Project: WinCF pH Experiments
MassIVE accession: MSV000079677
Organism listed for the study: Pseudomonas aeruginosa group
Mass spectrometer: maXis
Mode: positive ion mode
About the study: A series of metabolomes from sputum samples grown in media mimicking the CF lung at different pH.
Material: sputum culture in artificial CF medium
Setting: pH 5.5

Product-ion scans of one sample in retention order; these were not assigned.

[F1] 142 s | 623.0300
++++ (> 70 %): [623.029]
+++ (30–70 %): [477.991,511.267,539.997]
++ (10–30 %): [152.056,192.074,207.954,261.944,288.927,300.153,330.056,339.172,357.181,373.169,392.013,396.180,407.399,415.971,435.211,442.304,444.854,454.227,455.981,467.076,475.274,478.056,490.849,491.078,510.217,551.845,555.311,558.020,559.022,583.234,603.868,621.224]

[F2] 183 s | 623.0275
++++ (> 70 %): [623.032]
+++ (30–70 %): [112.052,272.185,539.991]
++ (10–30 %): [133.059,138.060,140.064,164.916,173.091,183.150,189.089,222.887,249.983,252.182,262.088,273.065,291.943,306.092,312.082,316.936,322.166,331.955,333.307,339.190,343.056,354.171,356.952,359.160,378.916,388.859,430.029,509.264,558.013,575.812,586.223,591.375]

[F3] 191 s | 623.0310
++++ (> 70 %): [540.003,623.030]
++ (10–30 %): [132.077,138.062,199.102,208.970,239.126,249.782,269.121,269.932,284.156,286.146,333.024,373.146,376.235,393.076,394.678,397.070,399.204,413.966,417.987,435.719,458.456,477.982,478.100,508.018,509.022,540.982,541.021,547.762,558.010,571.019,588.772,597.977,612.102,621.402]

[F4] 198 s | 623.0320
++++ (> 70 %): [540.003,623.030]
+++ (30–70 %): [110.071,115.090,127.084,130.109,141.066,159.090,167.075,181.101,248.105,254.181,308.944,331.960,349.024,350.947,351.987,389.039,393.975,415.961,430.899,436.384,438.080,453.186,581.205]
++ (10–30 %): [107.964,171.073,234.109,240.099,246.982,304.814,309.063,379.160,386.222,506.219,510.961]

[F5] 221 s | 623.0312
++++ (> 70 %): [540.004,623.031]
+++ (30–70 %): [271.078,437.352,475.977,526.918,541.022,581.402]
++ (10–30 %): [146.086,181.101,241.175,312.919,340.154,352.942,361.961,382.115,384.883,385.671,386.218,390.751,392.056,392.115,402.189,415.965,451.862,457.988,464.961,474.119,477.998,482.491,484.231,487.956,533.541,558.021,559.027,607.944]

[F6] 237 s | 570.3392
++++ (> 70 %): [184.072]
++ (10–30 %): [87.933,93.068,143.051,149.022,165.015,172.062,189.086,213.126,219.140,229.150,248.982,313.105,389.227,398.978,434.229,448.934]
+ (≤ 10 %): [104.110,159.079,167.041,184.104,185.079,199.037,215.133,243.101,298.310,309.097,335.128,368.880,396.912,413.205,424.941,428.052,463.098,534.267,536.962]

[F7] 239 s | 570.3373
++++ (> 70 %): [184.072]
++ (10–30 %): [56.050,124.996,129.104,129.151,143.115,174.052,177.057,186.093,229.153,230.905,231.981,247.166,284.866,332.176,336.126,349.173,351.226,371.067,413.161,467.257,481.191,486.455,489.203,532.261]
+ (≤ 10 %): [203.085,209.114,242.033,363.297,369.102,376.982,412.987,455.214,509.116,511.136,526.229]

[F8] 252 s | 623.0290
++++ (> 70 %): [623.038]
+++ (30–70 %): [477.989,540.008]
++ (10–30 %): [135.001,146.986,164.921,175.027,189.089,260.199,300.774,300.905,301.139,321.094,326.107,337.234,352.781,367.027,372.144,373.964,377.150,388.871,397.059,409.038,413.970,414.265,447.255,453.274,482.867,490.858,522.279,537.050,547.130,563.199,565.120,577.741,621.318]

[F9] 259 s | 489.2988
++++ (> 70 %): [489.298]
+++ (30–70 %): [470.279]
++ (10–30 %): [119.095,167.028,177.044,204.185,219.060,243.039,249.142,261.911,266.882,277.017,282.976,295.123,295.208,305.991,312.001,314.975,320.776,322.256,337.059,337.096,340.260,342.956,358.942,371.335,372.957,414.269,416.716,455.375,470.356,480.275,482.971,486.275,486.323,486.433]

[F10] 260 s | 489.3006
++++ (> 70 %): [413.261,489.298]
+++ (30–70 %): [185.070,360.993]
++ (10–30 %): [116.013,133.098,168.971,177.123,178.961,208.109,215.171,236.955,240.000,250.059,252.160,264.908,273.130,287.132,288.120,288.150,300.984,304.970,324.081,332.995,333.071,337.019,373.165,383.145,392.973,452.267,453.261,457.983,470.288,470.334,471.300,474.295]

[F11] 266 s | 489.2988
++++ (> 70 %): [489.301]
++ (10–30 %): [109.099,113.056,119.086,127.034,136.068,140.066,149.017,184.978,225.058,238.131,258.142,261.113,283.078,300.863,331.227,336.005,349.024,359.228,367.938,370.042,373.395,382.177,389.211,413.265,414.255,414.439,415.284,432.291,436.795,437.713,441.431,452.265,454.265,470.288,472.297]

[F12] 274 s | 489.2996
++++ (> 70 %): [489.305]
+++ (30–70 %): [413.260,470.297]
++ (10–30 %): [119.084,167.147,173.070,187.142,207.138,216.956,228.077,261.172,265.135,271.959,273.163,275.191,293.231,299.231,307.203,311.145,314.919,333.178,338.257,340.161,341.258,355.178,387.238,399.323,400.098,414.271,417.195,432.340,464.254,471.295,486.994]
+ (≤ 10 %): [322.241,421.065]

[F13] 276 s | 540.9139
++++ (> 70 %): [352.946]
+++ (30–70 %): [200.955,354.943,379.028,380.038,381.029]
++ (10–30 %): [106.050,111.103,153.000,154.006,174.956,183.134,185.996,201.956,211.088,214.015,274.035,299.108,300.109,301.119,337.005,353.226,353.955,370.183,379.109,382.027,382.076,387.195,413.295,478.335,479.091,504.266,504.297,538.912,539.342,540.913]

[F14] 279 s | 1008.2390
++++ (> 70 %): [430.294,448.304]
+++ (30–70 %): [412.283,431.294,466.311]
++ (10–30 %): [337.250,413.282,449.310,466.381,467.318,468.318,488.299,738.925]
+ (≤ 10 %): [229.156,261.879,338.257,340.311,356.419,400.222,403.142,410.193,410.277,411.107,412.377,414.309,418.670,431.355,431.432,432.313,432.349,448.358,464.340,466.029,468.164,538.908,539.919]

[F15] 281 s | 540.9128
++++ (> 70 %): [352.947,354.944]
+++ (30–70 %): [379.030,381.029,540.913]
++ (10–30 %): [148.121,153.000,200.950,210.072,337.253,353.952,355.945,380.032,382.040,414.293,538.911]
+ (≤ 10 %): [158.083,190.949,202.950,210.142,214.981,274.029,304.033,319.276,357.013,362.873,363.718,367.309,378.023,412.285,413.288,446.927,461.944,506.276,511.464,538.843]

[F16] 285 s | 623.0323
++++ (> 70 %): [623.028]
+++ (30–70 %): [540.009]
++ (10–30 %): [128.076,132.102,158.964,175.032,184.069,234.218,245.943,264.954,272.989,281.252,289.948,311.952,338.137,350.928,353.955,394.982,396.900,413.958,415.172,421.869,426.988,431.270,453.181,461.133,470.235,486.990,507.185,540.984,564.266,602.043,605.217,607.366,608.346,617.420]

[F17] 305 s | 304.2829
++++ (> 70 %): [256.260]
++ (10–30 %): [105.078,118.083,119.084,121.103,142.951,143.084,146.093,150.989,155.059,166.864,181.154,186.029,201.064,253.155,258.273,304.280]
+ (≤ 10 %): [102.972,103.054,106.066,139.003,158.897,159.062,169.944,193.001,206.033,212.111,245.064,257.267,259.168,265.125,269.079,286.274,302.154]

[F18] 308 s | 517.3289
++++ (> 70 %): [517.322]
+++ (30–70 %): [110.073,120.091,121.062,135.006,135.081,161.018,161.129,164.006,164.929,176.067,213.974,214.944,226.899,230.981,234.919,293.204,293.926,297.237,318.865,319.180,322.924,335.171,337.214,342.998,346.996,355.235,359.003,371.164,393.065,400.198,418.809,433.189,439.196,472.998,481.159]

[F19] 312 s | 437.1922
++++ (> 70 %): [437.191]
++ (10–30 %): [204.177,264.905,266.172,331.072,337.202,400.811,407.184,424.798]
+ (≤ 10 %): [104.106,129.135,141.061,143.084,159.072,161.021,181.053,194.154,198.992,211.062,224.076,233.185,248.073,248.850,263.971,267.129,267.887,272.173,279.312,280.269,308.870,309.014,339.201,341.119,348.297,383.196,421.041]

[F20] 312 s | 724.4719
++++ (> 70 %): [437.189]
++ (10–30 %): [164.913,265.044,266.220,295.191,318.864,335.219,379.110,379.261,381.047,410.987,422.070,434.853,437.107,438.193,439.266,478.939,496.932,527.818,537.133,613.047,622.221]
+ (≤ 10 %): [264.155,323.016,346.907,376.976,379.179,380.062,390.338,437.277,437.323,453.156,509.426,562.181,571.271,649.178]

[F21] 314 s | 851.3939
++++ (> 70 %): [437.192]
+++ (30–70 %): [438.194]
++ (10–30 %): [135.001,152.068,367.145,415.241,417.183,438.234,441.289,595.971]
+ (≤ 10 %): [240.052,248.960,282.132,285.085,293.129,303.174,316.791,337.282,339.934,414.309,424.179,439.196,441.239,445.147,462.709,464.785,472.303,481.138,501.858,514.968,539.107,556.909,675.997,754.279,765.050,801.053]

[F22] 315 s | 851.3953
++++ (> 70 %): [437.190]
+++ (30–70 %): [438.196]
++ (10–30 %): [437.259]
+ (≤ 10 %): [139.111,154.083,162.135,184.071,213.036,282.349,288.289,301.136,309.013,317.109,357.279,369.197,392.816,398.228,406.165,416.214,423.173,428.995,432.191,437.975,438.275,442.262,471.154,473.063,473.287,496.356,523.656,550.171,559.102,577.148,781.216,808.123,821.765]

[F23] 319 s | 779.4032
++++ (> 70 %): [303.228]
++ (10–30 %): [183.169,298.272,303.295,304.229,321.242,434.919,437.195,438.194]
+ (≤ 10 %): [95.091,119.081,132.821,143.103,184.071,207.178,219.202,221.107,226.181,254.146,281.238,298.311,303.749,303.836,305.231,306.099,316.289,328.945,419.204,425.142,427.107,439.137,453.164,473.167,493.093,500.230,673.127]

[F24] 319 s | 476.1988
++++ (> 70 %): [337.203]
+++ (30–70 %): [338.204]
++ (10–30 %): [161.003,213.968,231.978,285.139,319.193,320.196,355.216,358.701]
+ (≤ 10 %): [98.987,119.089,173.018,192.935,206.101,225.061,228.260,233.975,251.154,265.264,301.177,303.071,306.277,313.098,321.221,333.150,335.169,339.211,340.242,353.168,353.211,356.219,362.252,419.167,420.160,439.147]

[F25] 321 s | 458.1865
++++ (> 70 %): [337.203]
+++ (30–70 %): [119.087]
++ (10–30 %): [119.060,126.864,152.103,184.082,199.163,213.076,227.175,232.081,233.161,240.095,244.256,255.053,275.217,280.159,280.752,295.007,303.233,319.190,320.193,321.970,327.753,338.209,339.205,342.990,355.215,356.219,357.221,418.910]
+ (≤ 10 %): [135.077,136.932,156.928,242.046,337.252,352.863]

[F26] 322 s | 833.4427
++++ (> 70 %): [437.188]
+++ (30–70 %): [438.195]
++ (10–30 %): [172.094,184.070,269.026,305.157,337.107,356.292,387.191,400.090,421.779,437.826,437.917,439.197,542.865,551.123,555.259,580.367,674.876,675.212]
+ (≤ 10 %): [189.108,227.055,244.933,261.146,337.275,384.676,403.122,420.237,421.196,423.209,426.376,436.832,455.286,506.348,578.921,670.216]

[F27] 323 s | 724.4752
++++ (> 70 %): [437.192]
++ (10–30 %): [159.004,204.080,221.113,288.303,289.181,323.320,366.031,438.196,438.276,438.305,661.385,667.468]
+ (≤ 10 %): [140.067,164.845,169.067,206.970,296.005,310.267,311.149,371.022,420.801,438.242,439.187,440.279,458.916,498.023,507.821,512.805,512.927,526.772,542.482,561.102,569.107,666.455,666.491]

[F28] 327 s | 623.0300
++++ (> 70 %): [623.032]
+++ (30–70 %): [123.005,209.103,257.108,282.283,293.207,324.308,369.202,484.310,490.964,540.008]
++ (10–30 %): [97.027,135.008,135.084,204.182,235.190,264.304,268.264,316.869,337.238,338.276,341.934,361.357,369.928,426.323,437.191,438.246,475.988,477.998,494.662,496.990,510.131,528.887,553.154,570.369,572.098]

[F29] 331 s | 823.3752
++++ (> 70 %): [437.190]
++ (10–30 %): [407.259,409.170,438.197,439.201]
+ (≤ 10 %): [119.091,122.057,158.914,216.084,217.135,283.142,289.296,297.196,343.215,349.195,374.829,387.214,388.197,410.175,415.982,423.222,432.957,436.837,437.123,437.260,438.255,474.551,480.119,545.773,606.342,626.323,650.368,665.214,705.276,727.005,729.193]

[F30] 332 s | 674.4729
++++ (> 70 %): [288.288]
++ (10–30 %): [144.070,186.075,189.160,286.274,288.140,288.336,437.192]
+ (≤ 10 %): [134.999,183.005,184.071,198.211,258.234,265.109,268.261,287.250,289.290,310.275,317.209,342.971,347.185,365.137,387.253,402.866,410.177,410.994,423.124,438.197,471.175,474.915,482.229,489.174,490.884,494.299,494.918,563.892]

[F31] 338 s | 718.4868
++++ (> 70 %): [304.284]
++ (10–30 %): [305.283,437.194,438.197,439.193,575.514,576.503,577.522]
+ (≤ 10 %): [113.130,114.054,117.090,164.929,180.072,181.002,184.071,239.237,271.209,272.087,297.155,305.345,317.318,321.289,322.192,340.284,342.872,398.430,423.181,440.684,452.263,475.279,479.183,533.247,543.991,547.195,575.561,645.238]

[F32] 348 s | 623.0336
++++ (> 70 %): [437.192,540.007,623.030]
+++ (30–70 %): [56.030,167.973,173.025,207.119,249.899,255.107,260.941,264.267,283.017,298.888,315.127,348.182,351.953,361.263,362.283,367.923,374.914,407.223,436.891,438.198,473.180,501.079,502.184,507.498,540.081,541.001,554.623,620.531]
++ (10–30 %): [242.978,324.214,439.406,481.226,511.712]

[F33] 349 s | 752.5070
++++ (> 70 %): [437.192]
++ (10–30 %): [184.072,335.219,337.099,438.193,439.191]
+ (≤ 10 %): [120.080,171.058,177.103,186.070,256.131,276.786,293.214,296.203,301.947,304.998,307.307,337.227,337.272,338.117,338.308,339.015,339.308,340.348,341.207,365.138,395.176,397.265,407.288,438.251,458.933,461.185,471.284,489.270,517.163,593.219]

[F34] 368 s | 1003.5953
++++ (> 70 %): [339.287]
+++ (30–70 %): [480.306]
++ (10–30 %): [340.293,480.368,481.309]
+ (≤ 10 %): [104.108,160.978,184.068,220.091,228.200,260.247,265.270,297.233,297.898,321.230,341.287,365.160,387.287,415.767,472.047,476.271,477.022,478.293,482.390,483.972,502.276,519.085,524.276,525.298,525.333,546.274,547.279,548.292,584.357,703.555,704.193]

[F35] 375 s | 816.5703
++++ (> 70 %): [184.073]
++ (10–30 %): [185.075,518.319,519.330]
+ (≤ 10 %): [72.059,104.109,136.077,183.874,184.009,189.113,198.049,229.141,301.152,339.283,356.262,367.336,371.976,380.275,407.175,435.309,442.229,460.263,480.132,480.306,491.224,520.321,544.337,545.344,546.266,546.331,568.263,576.499,627.782,638.606,650.191,725.564]

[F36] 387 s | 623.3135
++++ (> 70 %): [283.018,623.313]
+++ (30–70 %): [323.266,343.313,443.255,461.261,540.000]
++ (10–30 %): [111.120,155.009,203.059,242.306,243.278,249.154,251.085,251.129,265.004,292.921,293.118,299.159,317.212,321.244,322.240,323.306,325.156,331.191,336.950,341.303,342.313,343.167,343.230,346.200,352.274,357.052,380.779,444.263,478.020]

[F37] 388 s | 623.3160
++++ (> 70 %): [283.017,540.014,623.315]
+++ (30–70 %): [265.009,277.209,341.303,343.311,443.247]
++ (10–30 %): [128.139,176.990,178.999,184.073,225.957,281.155,284.016,284.042,294.239,312.163,321.222,321.248,325.202,325.229,340.355,342.412,344.316,345.246,347.161,377.984,391.965,435.296,445.261,466.192,474.278,477.218,477.987,504.297]

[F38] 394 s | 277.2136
++++ (> 70 %): [149.023]
++ (10–30 %): [121.028,150.026]
+ (≤ 10 %): [79.079,93.032,93.076,107.085,117.071,119.087,123.031,125.887,131.085,133.105,145.069,145.103,149.134,175.111,176.080,189.042,191.089,191.136,206.070,218.116,257.136,260.180,277.216]

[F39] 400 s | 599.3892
++++ (> 70 %): [301.140]
+++ (30–70 %): [321.239]
++ (10–30 %): [133.086,147.119,177.109,302.140,317.205,319.222]
+ (≤ 10 %): [121.116,135.006,149.024,159.084,164.924,177.134,221.121,242.276,245.213,253.256,274.153,276.739,277.219,301.325,303.202,305.232,317.244,319.169,319.816,320.239,321.170,323.241,341.296,372.163,416.248,481.224,486.270,597.389]

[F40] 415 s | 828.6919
++++ (> 70 %): [184.073]
++ (10–30 %): [185.076,264.268]
+ (≤ 10 %): [125.000,126.077,133.061,310.315,349.184,351.356,399.212,447.289,536.355,546.446,551.490,630.621,631.623,647.620,648.623,667.507,677.487]
